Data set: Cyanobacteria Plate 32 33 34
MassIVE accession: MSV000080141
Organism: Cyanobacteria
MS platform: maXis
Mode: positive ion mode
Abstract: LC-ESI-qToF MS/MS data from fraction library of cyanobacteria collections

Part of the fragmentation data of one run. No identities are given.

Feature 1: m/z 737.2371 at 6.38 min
dominant | 737.237,735.237
intermediate | 693.250,664.209,569.273
minor | 694.249,692.247,691.244,689.234,663.204,662.211,613.265,589.181,540.253

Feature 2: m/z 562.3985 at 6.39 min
dominant | 562.396
intermediate | 172.097

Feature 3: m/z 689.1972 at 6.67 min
dominant | 689.197
intermediate | 647.206,645.203,617.172,616.170,538.257,537.251
minor | 646.212,631.173,618.164,572.174,565.280,545.135,543.139

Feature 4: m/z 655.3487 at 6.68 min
dominant | 655.348
minor | 653.258,550.220,365.201

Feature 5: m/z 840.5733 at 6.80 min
dominant | 840.573
minor | 836.623

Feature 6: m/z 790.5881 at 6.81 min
dominant | 790.587
intermediate | 591.359,177.111,133.085
minor | 788.328,773.559,723.217,721.228,594.372,592.365,285.235,221.139

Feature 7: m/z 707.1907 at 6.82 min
dominant | 707.188,705.191
intermediate | 648.176,646.174
minor | 704.185,649.180,647.178,631.185,574.149,573.150,553.242,525.250,524.247,523.229

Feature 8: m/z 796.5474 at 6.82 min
dominant | 796.546
minor | 793.257,792.594,722.212,145.103,133.087

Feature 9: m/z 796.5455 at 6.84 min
dominant | 796.546
minor | 794.589,793.584,793.236,792.593,723.224

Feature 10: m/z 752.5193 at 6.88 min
dominant | 752.521
minor | 750.216,749.220,693.201,692.200,691.207,690.200,645.177,581.254,568.227,567.262,565.245,551.224,539.226

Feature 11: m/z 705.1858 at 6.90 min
dominant | 705.190,703.539,702.536
intermediate | 648.175,646.174,503.307,133.086
minor | 649.183,647.180,525.249,524.239,523.235,504.308,177.111

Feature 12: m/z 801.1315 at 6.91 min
dominant | 801.129
intermediate | 799.133
minor | 757.129,756.142,689.182,688.191,645.194,644.194,635.164,633.165,620.183,617.162,574.173,531.233

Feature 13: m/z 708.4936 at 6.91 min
dominant | 708.493,706.194,705.190,648.176
intermediate | 649.182,647.182,646.182,525.246
minor | 650.175,575.150,574.154,573.153,549.249,523.235

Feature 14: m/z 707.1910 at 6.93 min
dominant | 707.190,705.192
intermediate | 649.179,648.177,646.179
minor | 647.182,575.152,573.146,554.247,553.239,549.246,525.248,524.239,523.234

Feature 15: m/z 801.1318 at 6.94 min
dominant | 801.129
intermediate | 799.134
minor | 756.141,755.128,753.109,728.100,631.152,619.169,618.191,566.286,546.162,545.145,517.112,492.245

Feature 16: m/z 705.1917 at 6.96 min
dominant | 705.191
intermediate | 702.530,648.174,647.185,646.177
minor | 703.539,584.256,573.154,553.241,525.253,524.235,523.228,504.313,503.303

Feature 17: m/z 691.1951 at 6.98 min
dominant | 691.195,689.196
minor | 647.208,646.208,645.202,631.174,629.170,618.166,617.166,557.161,543.151,493.254,492.244,456.195

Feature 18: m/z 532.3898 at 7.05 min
dominant | 532.390
minor | 349.188,254.098

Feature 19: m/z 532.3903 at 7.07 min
dominant | 532.390
minor | 530.796,349.184

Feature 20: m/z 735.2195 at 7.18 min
dominant | 735.219
intermediate | 733.223,667.361,659.206,657.208,567.259
minor | 691.236,689.227,677.203,662.193,660.193,658.209,568.259,538.232

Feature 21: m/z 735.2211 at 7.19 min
dominant | 735.221,733.223
intermediate | 567.265
minor | 717.208,715.210,691.243,667.361,662.192,661.198,660.195,659.205,569.264,568.263,376.314

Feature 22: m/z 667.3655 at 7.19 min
dominant | 667.366
minor | 665.466,664.462,588.353,493.280,425.217,379.206,245.136

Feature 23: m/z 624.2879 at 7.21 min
dominant | 624.288,561.248
intermediate | 563.262,562.251
minor | 622.025,574.251,573.250,564.266,546.262,533.254,518.256,517.262,487.250,473.203

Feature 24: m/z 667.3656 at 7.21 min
dominant | 667.365
minor | 665.470,665.394,664.464,583.364,539.289,425.212,380.215

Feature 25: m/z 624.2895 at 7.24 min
dominant | 624.290,561.249
intermediate | 622.029,563.264,562.253,533.252
minor | 606.282,573.250,564.270,547.263,540.005,535.275,517.259,487.246

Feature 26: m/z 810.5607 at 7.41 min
dominant | 810.565
intermediate | 807.256
minor | 808.276,735.242

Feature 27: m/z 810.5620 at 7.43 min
dominant | 810.561
minor | 808.270,807.248,806.603,737.290

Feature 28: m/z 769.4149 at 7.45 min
dominant | 769.413
intermediate | 766.534,765.533
minor | 767.534,767.215,766.198,538.257,475.311,402.340

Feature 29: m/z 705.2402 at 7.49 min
dominant | 705.239
intermediate | 583.254,567.259,525.251,524.242
minor | 648.216,647.240,646.226,625.260,597.259,584.254,568.256,553.242,526.249

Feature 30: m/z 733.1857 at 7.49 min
dominant | 733.184,553.243
intermediate | 648.171,646.178,603.144,601.147,554.247
minor | 675.163,649.182,647.179,631.169,604.154,602.148,555.240
